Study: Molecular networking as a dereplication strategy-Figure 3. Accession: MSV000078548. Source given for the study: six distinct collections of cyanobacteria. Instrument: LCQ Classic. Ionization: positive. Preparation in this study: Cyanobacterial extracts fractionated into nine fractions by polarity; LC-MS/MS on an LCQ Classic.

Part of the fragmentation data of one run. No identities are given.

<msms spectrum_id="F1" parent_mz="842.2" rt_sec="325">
<moz>358.8 397.1 431.8 491.7 541.9 545.0 572.2 572.9 687.9 773.5 819.7 823.4 824.4 826.0</moz>
<abundance>18.3 21.2 100.0 9.1 74.4 18.2 34.9 56.6 10.5 11.6 10.1 53.1 58.7 10.7</abundance>
</msms>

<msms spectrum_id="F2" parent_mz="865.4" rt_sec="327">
<moz>334.7 430.5 431.1 488.1 488.9 595.8 666.4 694.6 712.2 788.9 806.1 847.3 856.1 865.2</moz>
<abundance>6.4 12.8 16.0 100.0 40.7 10.3 7.2 28.2 20.1 12.4 8.1 11.1 10.4 17.8</abundance>
</msms>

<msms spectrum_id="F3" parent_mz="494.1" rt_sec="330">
<moz>183.7 291.0 427.4 472.2 476.1</moz>
<abundance>40.7 3.0 5.9 7.9 100.0</abundance>
</msms>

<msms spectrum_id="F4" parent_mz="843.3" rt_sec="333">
<moz>358.9 374.6 431.8 432.8 542.0 544.9 546.0 557.0 572.0 572.8 646.1 751.3 824.2 825.2</moz>
<abundance>6.8 3.9 47.0 5.7 5.6 7.4 6.3 4.3 4.7 100.0 5.4 7.2 27.3 24.3</abundance>
</msms>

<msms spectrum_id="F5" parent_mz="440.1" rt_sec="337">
<moz>299.1 339.9 396.4 412.0 417.8 421.8</moz>
<abundance>50.2 8.2 4.8 3.1 64.1 100.0</abundance>
</msms>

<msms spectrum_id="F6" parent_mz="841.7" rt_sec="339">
<moz>331.1 358.6 396.7 431.7 554.7 572.4 589.1 599.1 687.3 705.8 708.2 709.9 721.1 824.1</moz>
<abundance>39.9 19.4 18.2 60.2 25.3 100.0 37.5 54.1 98.7 25.1 26.1 33.7 19.4 78.5</abundance>
</msms>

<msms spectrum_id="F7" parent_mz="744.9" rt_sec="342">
<moz>478.1 691.3 707.2 708.7 727.0 745.0</moz>
<abundance>35.1 15.2 41.4 31.4 100.0 8.6</abundance>
</msms>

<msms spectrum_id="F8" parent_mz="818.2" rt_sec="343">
<moz>447.7 498.9 529.3 548.1 575.0 581.1 655.1 688.1 692.2 697.1 702.6 715.2 729.3 800.3</moz>
<abundance>43.4 10.3 10.0 23.1 100.0 24.8 10.4 9.4 24.7 17.7 11.6 78.3 25.1 24.2</abundance>
</msms>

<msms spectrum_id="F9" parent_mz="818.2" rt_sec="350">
<moz>230.0 313.1 428.8 448.0 561.0 575.0 614.9 629.8 691.3 697.3 699.7 733.3 754.2 800.2</moz>
<abundance>23.3 26.8 12.0 53.3 13.0 100.0 33.2 74.0 50.8 17.9 19.9 40.9 16.9 55.6</abundance>
</msms>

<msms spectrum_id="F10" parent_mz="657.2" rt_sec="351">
<moz>286.8 375.0 547.8 564.8 597.1 597.8 611.1 611.8 629.1 630.2 638.5 639.1 657.3</moz>
<abundance>2.6 4.2 7.5 15.3 5.1 5.2 6.6 4.4 40.3 3.4 6.4 100.0 21.0</abundance>
</msms>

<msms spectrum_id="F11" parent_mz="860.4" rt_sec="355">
<moz>392.9 477.9 553.5 591.0 592.0 609.2 627.6 632.0 761.6 798.9 816.5 824.1 841.2 842.2</moz>
<abundance>14.6 59.7 25.5 100.0 10.7 10.0 11.0 18.8 10.1 8.0 12.0 8.6 9.3 53.3</abundance>
</msms>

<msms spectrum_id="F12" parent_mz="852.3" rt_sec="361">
<moz>609.1 610.2 650.2 651.2 698.1 699.1 717.0 749.2 750.2 804.3 805.3 806.3 807.1 852.2</moz>
<abundance>41.7 14.1 4.7 3.9 18.4 5.5 3.5 78.7 20.1 100.0 32.2 10.1 4.6 24.7</abundance>
</msms>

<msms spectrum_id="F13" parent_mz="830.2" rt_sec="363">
<moz>334.8 405.1 445.9 511.1 528.7 702.2 741.1 745.0 780.0 801.8 803.1 811.3 812.1 830.1</moz>
<abundance>28.1 85.7 38.2 69.9 38.1 31.4 47.3 33.6 27.1 60.3 58.9 78.3 77.2 100.0</abundance>
</msms>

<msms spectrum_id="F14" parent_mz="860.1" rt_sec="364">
<moz>402.6 478.0 541.6 590.9 644.3 649.8 702.4 707.6 724.1 781.9 794.9 813.2 815.9 842.2</moz>
<abundance>6.2 12.3 9.6 100.0 7.1 4.6 2.1 10.1 14.9 2.6 6.4 4.2 3.4 16.6</abundance>
</msms>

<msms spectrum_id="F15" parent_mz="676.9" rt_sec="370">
<moz>200.8 210.7 238.6 354.6 402.8 421.0 438.8 440.6 449.0 476.8 583.7 619.7 640.9 658.9</moz>
<abundance>10.5 10.5 19.1 7.0 35.7 19.2 78.6 12.4 18.7 30.1 9.6 9.1 100.0 27.9</abundance>
</msms>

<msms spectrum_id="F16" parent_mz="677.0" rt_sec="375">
<moz>210.8 238.7 402.9 421.0 421.7 438.8 440.8 452.8 462.8 476.8 619.9 622.9 640.9 659.0</moz>
<abundance>11.2 13.9 33.8 6.3 14.6 84.9 7.5 5.8 11.8 24.4 21.6 9.2 100.0 12.0</abundance>
</msms>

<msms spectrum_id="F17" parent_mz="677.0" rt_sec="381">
<moz>197.9 238.8 385.9 402.9 421.8 434.9 438.8 452.8 462.7 619.9 623.0 640.9 648.8 658.8</moz>
<abundance>6.6 9.9 22.7 57.4 8.5 14.3 71.9 12.8 19.5 14.3 10.6 100.0 6.4 24.5</abundance>
</msms>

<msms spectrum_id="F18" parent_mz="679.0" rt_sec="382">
<moz>214.9 387.7 402.9 404.9 438.8 439.9 440.9 452.8 464.8 621.9 640.9 642.0 642.9 660.9</moz>
<abundance>13.6 13.2 24.5 26.2 19.2 22.2 84.0 16.0 28.1 32.9 70.6 29.6 100.0 25.4</abundance>
</msms>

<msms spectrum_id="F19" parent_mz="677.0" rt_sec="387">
<moz>214.8 238.8 385.7 402.8 421.8 426.7 434.9 438.9 452.8 462.7 619.9 623.0 640.9 658.9</moz>
<abundance>12.3 6.5 7.4 37.2 5.0 5.5 15.7 40.8 5.8 10.4 19.2 8.3 100.0 14.0</abundance>
</msms>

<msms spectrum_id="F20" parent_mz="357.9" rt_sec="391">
<moz>179.0 190.8 222.8 224.8 256.8 266.9 283.8 298.8 315.8 325.9</moz>
<abundance>2.4 3.5 7.1 8.6 100.0 2.8 8.5 12.8 18.9 9.8</abundance>
</msms>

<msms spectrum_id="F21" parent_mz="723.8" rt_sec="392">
<moz>413.0 609.1 620.0 632.2 640.7 675.3 677.9 678.8 684.7</moz>
<abundance>6.1 5.8 21.2 9.3 7.7 2.9 10.8 100.0 2.6</abundance>
</msms>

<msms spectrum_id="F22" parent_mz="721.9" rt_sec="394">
<moz>536.1 551.8 628.6 642.0 644.3 645.2 662.3 676.8 679.8</moz>
<abundance>8.5 15.1 19.6 9.2 9.1 15.1 10.1 100.0 10.5</abundance>
</msms>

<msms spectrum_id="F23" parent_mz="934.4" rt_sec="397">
<moz>358.8 543.1 613.8 667.3 685.0 756.1 766.0 795.8 826.8 828.3 855.4 865.3 889.6 913.8</moz>
<abundance>35.4 99.4 48.2 30.9 37.6 100.0 37.0 28.8 36.2 44.5 22.6 50.7 89.6 38.0</abundance>
</msms>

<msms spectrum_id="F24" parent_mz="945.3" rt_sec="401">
<moz>452.1 596.0 613.8 707.2 731.1 755.9 766.1 808.3 815.7 844.2 854.7 857.9 881.8 900.6</moz>
<abundance>77.1 29.5 40.4 96.4 29.3 30.0 62.6 41.9 44.0 100.0 30.2 46.3 30.8 47.2</abundance>
</msms>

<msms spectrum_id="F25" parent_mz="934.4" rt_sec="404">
<moz>614.1 653.2 667.1 685.0 752.3 754.6 766.1 804.6 827.0 855.2 865.1 889.6 895.9 914.0</moz>
<abundance>44.1 23.6 32.3 70.4 48.1 31.6 35.2 58.3 75.1 100.0 36.5 82.3 41.3 59.3</abundance>
</msms>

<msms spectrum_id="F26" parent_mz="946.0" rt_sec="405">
<moz>381.2 452.4 501.9 636.1 674.0 708.3 778.3 812.2 815.6 844.1 845.0 900.7 914.2 927.7</moz>
<abundance>46.6 41.8 58.7 39.4 68.5 66.1 43.7 83.1 100.0 87.0 51.7 49.4 42.8 68.7</abundance>
</msms>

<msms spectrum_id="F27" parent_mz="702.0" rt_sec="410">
<moz>560.6 580.2 599.8 621.0 654.9 657.0 663.0 664.1 665.0 665.9 669.8 682.9 683.8 701.7</moz>
<abundance>16.2 23.0 5.6 14.9 10.4 100.0 8.5 9.1 62.1 33.3 11.8 14.8 9.7 7.9</abundance>
</msms>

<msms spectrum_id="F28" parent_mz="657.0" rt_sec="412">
<moz>197.8 210.8 214.7 238.7 321.2 414.9 418.9 434.9 442.7 452.7 581.6 599.0 599.9 639.0</moz>
<abundance>10.3 15.7 49.2 36.4 6.4 31.3 100.0 32.9 72.9 36.3 6.5 7.7 23.0 23.2</abundance>
</msms>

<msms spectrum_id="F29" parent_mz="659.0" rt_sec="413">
<moz>210.8 214.8 238.8 416.9 418.8 419.9 420.8 443.8 444.8 452.8 600.9 601.9 639.9 640.9</moz>
<abundance>39.3 65.5 32.5 44.1 49.9 49.7 100.0 51.0 74.3 76.8 31.4 44.0 30.3 34.0</abundance>
</msms>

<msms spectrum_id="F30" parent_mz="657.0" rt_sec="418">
<moz>197.8 210.8 214.8 238.7 401.6 414.9 418.3 418.9 434.8 442.8 452.8 598.9 599.8 638.9</moz>
<abundance>16.9 22.2 45.1 35.0 17.2 44.9 12.9 96.9 51.0 100.0 70.1 15.8 25.1 46.6</abundance>
</msms>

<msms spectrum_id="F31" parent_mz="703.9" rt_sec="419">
<moz>433.3 482.0 585.2 629.0 630.2 643.0 656.8 657.9 658.9 664.9 666.1 667.1 671.9 685.2</moz>
<abundance>4.2 4.3 2.5 8.8 2.4 2.2 16.3 100.0 61.0 14.1 4.4 9.5 5.3 4.8</abundance>
</msms>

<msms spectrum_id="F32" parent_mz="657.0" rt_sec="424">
<moz>197.8 210.8 214.8 237.9 238.8 401.8 414.8 418.9 434.8 442.8 452.8 599.7 629.0 638.9</moz>
<abundance>18.6 22.1 50.2 9.1 38.3 8.3 34.8 100.0 28.9 83.5 40.6 21.8 9.7 38.1</abundance>
</msms>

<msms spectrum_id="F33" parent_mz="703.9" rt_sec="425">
<moz>570.6 603.9 616.9 654.6 656.8 657.9 658.9 672.0 672.9 685.6</moz>
<abundance>6.8 3.9 3.5 3.2 12.8 100.0 47.6 6.5 6.0 4.6</abundance>
</msms>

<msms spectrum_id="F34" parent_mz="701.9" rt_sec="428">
<moz>374.8 516.4 540.3 598.9 622.5 624.1 635.3 639.2 651.1 656.9 663.0 665.0 682.9 684.0</moz>
<abundance>6.3 10.8 5.5 4.1 4.5 28.2 5.0 7.6 8.6 100.0 14.5 28.0 21.8 52.2</abundance>
</msms>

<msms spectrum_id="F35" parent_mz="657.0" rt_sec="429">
<moz>197.7 210.9 214.7 238.0 238.7 414.9 418.9 434.8 442.8 452.7 599.2 599.9 629.1 638.9</moz>
<abundance>20.3 30.5 42.6 11.0 21.9 26.5 94.0 21.8 100.0 62.2 10.3 17.7 12.0 49.3</abundance>
</msms>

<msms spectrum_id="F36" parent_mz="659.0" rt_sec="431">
<moz>197.8 238.8 416.8 418.7 419.8 420.8 442.8 443.9 444.8 600.6 601.9 623.0 631.0 640.7</moz>
<abundance>28.4 23.3 42.6 19.3 20.7 100.0 17.8 25.0 60.4 17.3 48.7 17.1 22.3 91.3</abundance>
</msms>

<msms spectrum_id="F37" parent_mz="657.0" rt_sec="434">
<moz>210.6 214.8 238.8 418.8 434.8 440.8 442.8 452.8 578.7 599.0 599.9 628.9 638.2 638.9</moz>
<abundance>30.4 45.7 62.3 87.7 55.5 29.5 100.0 42.2 30.1 89.2 58.1 34.4 31.2 69.8</abundance>
</msms>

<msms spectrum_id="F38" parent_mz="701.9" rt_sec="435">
<moz>358.6 434.1 459.8 651.1 652.8 656.9 663.0 665.0 666.0 682.9 684.2</moz>
<abundance>2.9 7.7 3.1 19.1 10.8 100.0 8.9 44.1 82.1 9.1 53.1</abundance>
</msms>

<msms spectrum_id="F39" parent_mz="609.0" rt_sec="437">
<moz>298.7 310.8 344.5 349.8 372.7 382.8 395.5 412.5 413.5 454.3 506.6 548.7 590.9 609.0</moz>
<abundance>14.5 29.6 14.9 24.6 43.9 91.8 13.0 19.5 22.9 18.6 28.5 13.5 100.0 14.5</abundance>
</msms>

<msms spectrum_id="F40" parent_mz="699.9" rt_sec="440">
<moz>460.6 594.7 620.9 653.0 654.9 661.9 663.1 663.9 681.9</moz>
<abundance>11.1 10.2 9.0 6.0 100.0 4.2 14.5 92.9 12.6</abundance>
</msms>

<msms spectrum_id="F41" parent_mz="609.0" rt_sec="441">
<moz>308.9 311.0 372.7 382.9 390.1 395.9 413.5 434.8 507.0 519.1 536.3 548.9 590.8 608.7</moz>
<abundance>15.3 50.4 37.3 89.9 44.6 18.4 44.1 13.9 15.0 16.7 17.5 13.5 100.0 20.0</abundance>
</msms>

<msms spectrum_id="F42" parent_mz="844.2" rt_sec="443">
<moz>330.9 376.0 376.8 462.0 469.0 547.6 575.0 615.8 627.2 631.8 645.7 729.0 732.9 826.2</moz>
<abundance>4.8 8.8 3.6 100.0 2.9 3.7 71.6 4.7 7.2 5.6 4.6 7.2 4.2 37.3</abundance>
</msms>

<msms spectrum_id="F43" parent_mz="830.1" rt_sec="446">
<moz>261.9 269.5 344.8 362.8 447.9 468.1 504.8 560.9 627.3 727.2 784.4 787.9 812.0 824.1</moz>
<abundance>3.1 3.7 4.1 17.0 85.4 7.1 2.4 100.0 3.5 4.4 2.7 2.3 17.5 3.9</abundance>
</msms>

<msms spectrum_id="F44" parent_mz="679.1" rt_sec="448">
<moz>428.8 464.7 577.0 599.0 621.3 633.0 634.1 635.1 635.8 640.7 643.0 651.2 660.7 679.2</moz>
<abundance>5.8 13.9 8.0 53.4 15.0 8.9 9.0 52.1 10.0 9.8 100.0 5.7 14.8 7.4</abundance>
</msms>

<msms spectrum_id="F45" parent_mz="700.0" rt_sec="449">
<moz>360.7 557.0 654.2 654.9 663.0 664.0</moz>
<abundance>6.7 3.0 3.6 100.0 55.1 78.1</abundance>
</msms>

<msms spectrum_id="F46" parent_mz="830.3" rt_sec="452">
<moz>269.9 360.1 362.9 447.9 468.0 558.6 560.9 627.1 632.1 784.2 785.3 812.2</moz>
<abundance>2.7 3.4 11.6 76.4 4.0 2.9 100.0 3.6 9.3 2.2 2.9 20.1</abundance>
</msms>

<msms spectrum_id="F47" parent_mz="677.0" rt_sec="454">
<moz>214.8 381.1 416.9 426.8 438.9 452.6 462.8 470.7 475.0 616.7 619.9 633.0 640.6 658.9</moz>
<abundance>31.7 12.0 56.4 13.8 10.3 53.8 20.2 13.4 22.4 17.6 34.5 100.0 64.2 96.3</abundance>
</msms>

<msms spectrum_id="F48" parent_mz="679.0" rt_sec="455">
<moz>392.2 418.8 436.7 456.9 463.9 599.1 618.8 621.7 635.1 640.7 643.0 650.8 659.8 679.2</moz>
<abundance>20.7 12.8 15.4 10.0 14.2 37.3 18.9 11.0 37.5 8.3 100.0 12.5 15.5 13.3</abundance>
</msms>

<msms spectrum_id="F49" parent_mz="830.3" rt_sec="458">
<moz>345.2 362.9 376.0 403.9 447.1 447.9 523.2 560.9 601.3 627.2 631.8 801.2 812.1 830.2</moz>
<abundance>2.2 10.3 4.2 2.3 3.2 89.5 3.6 100.0 2.4 3.2 10.7 3.1 18.9 3.1</abundance>
</msms>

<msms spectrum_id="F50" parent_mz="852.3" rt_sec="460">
<moz>555.2 583.1 586.8 601.4 602.0 609.1 698.2 699.2 709.2 749.2 804.3 805.5 834.1 852.2</moz>
<abundance>6.0 3.5 3.9 5.8 3.6 3.7 100.0 48.1 8.3 15.7 8.5 8.3 5.6 57.6</abundance>
</msms>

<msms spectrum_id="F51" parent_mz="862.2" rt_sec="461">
<moz>465.9 570.4 591.0 593.0 593.9 696.8 708.1 709.2 747.3 831.1 832.5 843.6 844.3 862.3</moz>
<abundance>16.5 13.3 13.4 69.6 14.0 6.7 52.9 35.0 28.8 9.3 8.1 11.6 13.1 100.0</abundance>
</msms>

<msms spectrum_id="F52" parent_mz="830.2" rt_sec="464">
<moz>317.0 362.8 375.8 446.8 447.9 468.1 516.9 543.8 560.9 627.1 660.0 711.3 797.3 812.1</moz>
<abundance>3.8 6.3 7.4 6.8 91.9 9.3 4.3 5.3 100.0 4.4 3.6 6.3 4.8 24.3</abundance>
</msms>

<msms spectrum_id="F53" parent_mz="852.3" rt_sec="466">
<moz>555.1 582.8 609.1 610.1 698.2 699.2 709.1 749.4 750.3 804.2 805.4 806.1 834.3 852.2</moz>
<abundance>8.3 7.5 45.1 13.9 100.0 47.7 11.9 40.9 12.0 40.5 7.0 16.3 6.8 69.7</abundance>
</msms>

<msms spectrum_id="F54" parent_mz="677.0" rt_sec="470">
<moz>197.9 214.7 238.9 385.9 402.9 421.8 435.0 438.8 452.8 462.8 619.8 623.0 640.9 658.8</moz>
<abundance>4.7 7.8 9.9 13.6 46.9 8.5 10.7 56.1 11.5 9.4 17.3 6.7 100.0 8.1</abundance>
</msms>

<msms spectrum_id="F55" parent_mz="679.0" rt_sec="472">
<moz>385.8 402.8 403.8 404.9 438.8 440.0 440.8 452.8 464.8 621.9 640.9 642.0 642.9 660.9</moz>
<abundance>11.4 26.8 13.2 36.4 14.6 15.9 48.0 16.1 20.2 21.4 68.4 22.1 100.0 16.3</abundance>
</msms>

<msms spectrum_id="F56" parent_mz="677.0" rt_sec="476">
<moz>197.8 210.9 214.7 238.9 385.8 402.9 434.9 438.8 452.8 462.7 619.8 623.0 640.9 658.8</moz>
<abundance>4.8 4.2 5.4 5.2 10.3 52.4 13.5 57.7 9.7 13.0 20.6 9.9 100.0 13.6</abundance>
</msms>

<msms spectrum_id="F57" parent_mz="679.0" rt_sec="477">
<moz>214.8 402.9 404.0 404.9 423.8 440.9 452.8 464.7 621.0 621.9 640.9 642.0 642.9 660.8</moz>
<abundance>21.4 61.6 15.1 42.5 13.2 81.1 16.7 18.2 12.8 22.7 81.3 25.2 100.0 29.3</abundance>
</msms>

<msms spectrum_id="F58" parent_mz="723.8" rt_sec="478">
<moz>601.0 621.0 664.7 677.8 678.9 705.0 724.2</moz>
<abundance>4.2 4.6 5.4 100.0 69.8 20.4 19.1</abundance>
</msms>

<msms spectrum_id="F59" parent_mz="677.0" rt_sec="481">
<moz>197.8 214.7 238.7 385.9 402.9 434.9 438.8 452.9 461.9 462.8 619.9 622.9 640.9 659.0</moz>
<abundance>5.0 6.7 4.8 21.7 53.7 8.6 54.4 11.4 4.7 11.3 13.4 9.4 100.0 10.5</abundance>
</msms>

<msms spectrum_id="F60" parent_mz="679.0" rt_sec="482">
<moz>214.9 238.9 402.9 403.9 404.9 435.0 440.8 452.9 464.8 622.0 640.9 641.9 642.9 660.9</moz>
<abundance>17.8 11.0 47.2 14.0 38.5 10.9 84.2 13.8 25.0 17.4 78.7 24.8 100.0 20.0</abundance>
</msms>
